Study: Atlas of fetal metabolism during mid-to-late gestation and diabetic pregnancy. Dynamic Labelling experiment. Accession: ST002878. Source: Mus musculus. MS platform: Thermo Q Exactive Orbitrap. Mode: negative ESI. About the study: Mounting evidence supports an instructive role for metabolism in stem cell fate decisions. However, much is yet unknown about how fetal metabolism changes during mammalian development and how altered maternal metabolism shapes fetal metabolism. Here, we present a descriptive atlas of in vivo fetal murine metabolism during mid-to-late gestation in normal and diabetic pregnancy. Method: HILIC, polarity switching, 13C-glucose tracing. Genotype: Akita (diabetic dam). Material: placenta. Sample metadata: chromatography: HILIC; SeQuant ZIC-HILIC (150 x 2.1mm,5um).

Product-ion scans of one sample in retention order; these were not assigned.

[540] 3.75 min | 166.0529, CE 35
58.6868,"5" 59.6767,"5" 61.6589,"6" 79.9558,"5" 81.9516,"100" 82.9592,"13"

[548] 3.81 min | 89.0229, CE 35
71.0123,"3" 87.0075,"3" 89.0229,"100"

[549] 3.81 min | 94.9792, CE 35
76.9685,"100" 94.9791,"55"

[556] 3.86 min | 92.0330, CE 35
65.0130,"3" 73.0100,"2" 74.0224,"3" 74.9893,"1" 75.9887,"3" 90.0170,"2" 92.0330,"100"

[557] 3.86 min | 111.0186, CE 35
60.0528,"1" 61.9868,"3" 83.0123,"2" 111.0185,"100"

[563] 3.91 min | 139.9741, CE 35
73.0282,"100" 78.9574,"62" 95.9843,"44" 113.9334,"70"

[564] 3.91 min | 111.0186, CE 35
68.9943,"100" 71.5644,"7" 72.3912,"6" 85.0276,"7" 94.9791,"15"

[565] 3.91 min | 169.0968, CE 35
56.9985,"2" 71.0123,"5" 81.9518,"4" 82.0408,"2" 99.8954,"2" 125.0959,"5" 140.0702,"3" 142.9237,"2" 169.0968,"100"

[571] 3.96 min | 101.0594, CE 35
56.9944,"8" 60.9917,"5" 79.0606,"1" 80.0102,"1" 101.0593,"100"

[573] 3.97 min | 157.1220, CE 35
56.9943,"2" 60.9916,"3" 73.0278,"3" 113.0594,"9" 113.0957,"3" 130.0395,"4" 134.0216,"8" 134.9723,"2" 157.1220,"100"

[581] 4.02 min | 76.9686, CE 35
59.9658,"1" 76.9685,"100"

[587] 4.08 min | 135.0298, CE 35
65.0129,"2" 92.0239,"57" 109.9405,"2" 135.0297,"100"

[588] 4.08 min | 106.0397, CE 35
64.0177,"9" 65.0130,"18" 77.9605,"1" 106.0395,"100"

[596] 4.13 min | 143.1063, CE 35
65.9970,"3" 71.0482,"2" 82.0284,"11" 99.0068,"2" 99.0437,"11" 99.0797,"3" 126.0180,"4" 143.1062,"100"

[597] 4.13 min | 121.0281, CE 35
79.9558,"16" 93.0330,"24" 94.9915,"9" 121.0281,"100"

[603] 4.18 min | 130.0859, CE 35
130.0396,"1" 130.0858,"100" 130.1060,"1"

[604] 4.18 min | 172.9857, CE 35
73.0279,"3" 74.0231,"5" 87.0436,"2" 87.0548,"13" 93.0328,"3" 101.0706,"3" 111.0798,"6" 134.0219,"100" 154.9459,"69" 172.9857,"87"

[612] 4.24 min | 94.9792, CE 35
76.9686,"100" 94.9791,"58"

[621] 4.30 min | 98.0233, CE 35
51.0665,"2" 68.9941,"6" 70.0282,"5" 98.0233,"100"

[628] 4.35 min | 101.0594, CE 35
57.0329,"57" 57.0779,"43" 59.0124,"100" 59.0235,"59" 71.9441,"50" 73.0280,"74" 74.0233,"56"

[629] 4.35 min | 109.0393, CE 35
50.9983,"24" 78.9570,"35" 83.0124,"100" 83.0487,"41"

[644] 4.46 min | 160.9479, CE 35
59.0123,"2" 60.9917,"100" 71.0123,"3" 72.9682,"45" 85.0280,"2" 95.9842,"23" 116.9580,"14" 139.9740,"2"

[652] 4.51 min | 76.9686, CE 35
59.9658,"1" 76.9685,"100"

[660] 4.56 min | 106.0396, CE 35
53.9334,"1" 64.0178,"10" 65.0130,"19" 69.0177,"1" 78.0589,"1" 84.9328,"1" 106.0395,"100"

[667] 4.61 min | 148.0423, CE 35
51.0036,"6" 71.0123,"33" 75.0073,"20" 87.0073,"18" 89.0229,"100" 100.0387,"10" 103.0386,"9" 106.0400,"8" 118.9990,"6" 121.0283,"13" 131.0333,"18" 138.8181,"7"

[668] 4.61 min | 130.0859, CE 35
130.0858,"100"

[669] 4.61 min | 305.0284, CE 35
71.0122,"3" 92.0239,"6" 130.0858,"3" 134.0218,"8" 135.0297,"73" 172.9857,"100" 204.9119,"3"

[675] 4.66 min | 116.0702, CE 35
59.9839,"25" 60.9917,"17" 71.0123,"2" 72.9683,"7" 73.0282,"1" 86.0232,"4" 88.0390,"3" 116.0702,"100"

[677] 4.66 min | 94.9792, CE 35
76.9686,"100" 94.9791,"51"

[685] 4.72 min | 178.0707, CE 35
59.9838,"2" 60.9917,"100" 79.9559,"5" 116.0702,"7" 122.9662,"3" 138.1414,"2"

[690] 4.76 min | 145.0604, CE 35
56.9944,"71" 58.0283,"8" 59.0124,"10" 60.9916,"18" 71.0124,"9" 73.0392,"12" 74.0232,"19" 84.0439,"18" 88.0389,"95" 100.9842,"15" 101.0593,"21" 101.0705,"84" 118.0394,"28" 145.0603,"100"

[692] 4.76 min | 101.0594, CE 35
50.6514,"10" 56.2580,"11" 59.0124,"100" 59.6758,"9" 73.0279,"40" 76.5572,"10" 91.5001,"11"

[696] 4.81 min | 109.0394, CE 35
59.0326,"16" 60.0286,"15" 67.0108,"14" 74.9876,"15" 83.0123,"100" 83.0486,"22" 95.0483,"17" 99.0038,"17"

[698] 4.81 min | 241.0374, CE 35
72.0075,"3" 129.0568,"7" 130.0647,"83" 157.0759,"9" 161.0468,"27" 241.0376,"100"

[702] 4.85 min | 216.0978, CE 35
60.9917,"100" 91.1752,"87" 114.2411,"77" 129.0018,"75" 131.7333,"82"

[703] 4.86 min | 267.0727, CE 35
135.0297,"100" 267.0725,"16"

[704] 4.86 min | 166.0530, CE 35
56.9511,"5" 71.0121,"23" 81.9516,"100" 82.0282,"11" 82.9595,"11" 98.0228,"6" 124.0770,"5" 125.0341,"55" 140.0702,"6" 151.0490,"8"

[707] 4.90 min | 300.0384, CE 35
59.9838,"3" 79.9558,"2" 80.9637,"4" 96.9587,"59" 100.0390,"3" 100.9841,"4" 102.0545,"4" 116.0702,"8" 138.9401,"4" 138.9691,"86" 156.9506,"3" 180.9799,"24" 198.9904,"100" 300.0383,"30"

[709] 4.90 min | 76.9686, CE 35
59.9659,"1" 76.9686,"100"

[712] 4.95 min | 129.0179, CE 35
57.0332,"31" 58.9924,"37" 65.0128,"3" 67.0175,"100" 68.9941,"29" 71.0121,"5" 75.9619,"3" 83.0122,"8" 83.0491,"2" 85.0282,"22" 85.0646,"3" 108.9421,"2" 111.0434,"3" 129.0181,"10"

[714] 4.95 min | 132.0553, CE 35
57.8987,"9" 65.0131,"20" 68.9945,"13" 76.9684,"15" 87.0437,"16" 92.0238,"12" 94.9793,"14" 106.0400,"14" 112.9838,"15" 115.9191,"100" 122.0499,"13"

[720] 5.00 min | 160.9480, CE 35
60.9917,"100" 72.9682,"48" 95.9842,"22" 116.9580,"14" 131.0445,"5" 139.9743,"2"

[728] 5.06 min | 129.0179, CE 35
59.9607,"21" 65.0131,"20" 67.0286,"40" 85.0645,"40" 87.0435,"100" 87.0543,"25" 88.0388,"75" 91.0285,"74" 106.0401,"25"

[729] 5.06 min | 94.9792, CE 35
76.9686,"100" 94.9791,"50"

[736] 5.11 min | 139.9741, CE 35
56.9943,"14" 60.9914,"36" 73.0280,"31" 95.9841,"100"

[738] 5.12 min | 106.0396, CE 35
64.0178,"8" 65.0130,"18" 69.9703,"1" 73.9949,"1" 97.9391,"1" 106.0395,"100"

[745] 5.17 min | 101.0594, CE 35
53.2754,"31" 57.5976,"35" 59.0124,"100" 62.5494,"35" 73.0281,"41" 91.1759,"41"

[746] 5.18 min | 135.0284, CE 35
71.0123,"3" 72.9916,"17" 75.0073,"100" 89.0228,"5" 109.9406,"3" 117.0177,"9" 135.0283,"68"

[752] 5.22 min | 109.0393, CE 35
71.0125,"18" 83.0081,"16" 83.0123,"100" 102.0376,"13"

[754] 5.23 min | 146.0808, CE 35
57.0330,"11" 57.9029,"2" 71.0124,"3" 81.0444,"3" 86.0594,"3" 87.0072,"3" 88.0387,"2" 105.0441,"4" 119.0233,"2" 126.0546,"37" 128.0704,"13" 129.0187,"2" 142.0554,"2" 146.0807,"100"

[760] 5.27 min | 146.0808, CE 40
57.0330,"44" 65.0130,"73" 71.0121,"100" 75.0073,"60" 80.9855,"44" 85.0280,"97" 87.0075,"77" 105.0440,"61" 106.0396,"46" 120.0550,"64"

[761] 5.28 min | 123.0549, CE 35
55.4265,"43" 57.7450,"57" 76.7950,"55" 81.9683,"100" 83.0486,"64" 96.9917,"86"

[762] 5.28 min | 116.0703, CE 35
60.9916,"13" 72.9682,"4" 95.9843,"1" 116.0701,"100"

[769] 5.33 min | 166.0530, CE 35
68.9942,"1" 79.9558,"39" 80.9637,"3" 166.0529,"100"

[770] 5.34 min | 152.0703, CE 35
66.9424,"20" 71.0953,"19" 82.0285,"26" 90.9183,"20" 109.0388,"27" 110.0232,"100" 122.0359,"43" 152.0696,"48"

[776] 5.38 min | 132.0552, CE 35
59.0123,"16" 65.0129,"13" 68.9945,"9" 76.9687,"11" 77.0733,"9" 87.0727,"9" 91.0287,"15" 92.0239,"9" 94.9792,"11" 103.0022,"25" 106.0396,"30" 107.0229,"11" 115.9192,"100" 116.9196,"13"

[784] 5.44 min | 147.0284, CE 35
53.0312,"17" 53.0400,"18" 65.0057,"20" 65.0127,"24" 66.9727,"22" 67.8966,"18" 71.0125,"41" 75.0073,"43" 85.0278,"52" 87.0071,"41" 89.0229,"25" 106.0394,"24" 129.0176,"58" 147.0285,"100"

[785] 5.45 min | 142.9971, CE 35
55.0072,"13" 56.9942,"46" 60.9915,"28" 69.9095,"16" 71.0122,"41" 83.0487,"43" 87.0073,"24" 99.0800,"26" 101.0592,"83" 115.0020,"30" 118.0280,"14" 118.0396,"100"

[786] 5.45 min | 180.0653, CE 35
72.0076,"36" 74.0230,"3" 79.9557,"2" 80.9154,"3" 93.0331,"26" 106.9790,"2" 107.0484,"2" 108.0201,"3" 119.0487,"63" 134.0597,"3" 163.0386,"100" 164.0422,"3" 180.0651,"99"

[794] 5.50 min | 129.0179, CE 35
59.9837,"35" 65.0130,"39" 67.0285,"75" 74.0232,"31" 75.0615,"18" 81.0441,"28" 87.0437,"84" 87.0550,"25" 89.0130,"65" 91.0286,"100" 91.9399,"19" 105.0439,"29"
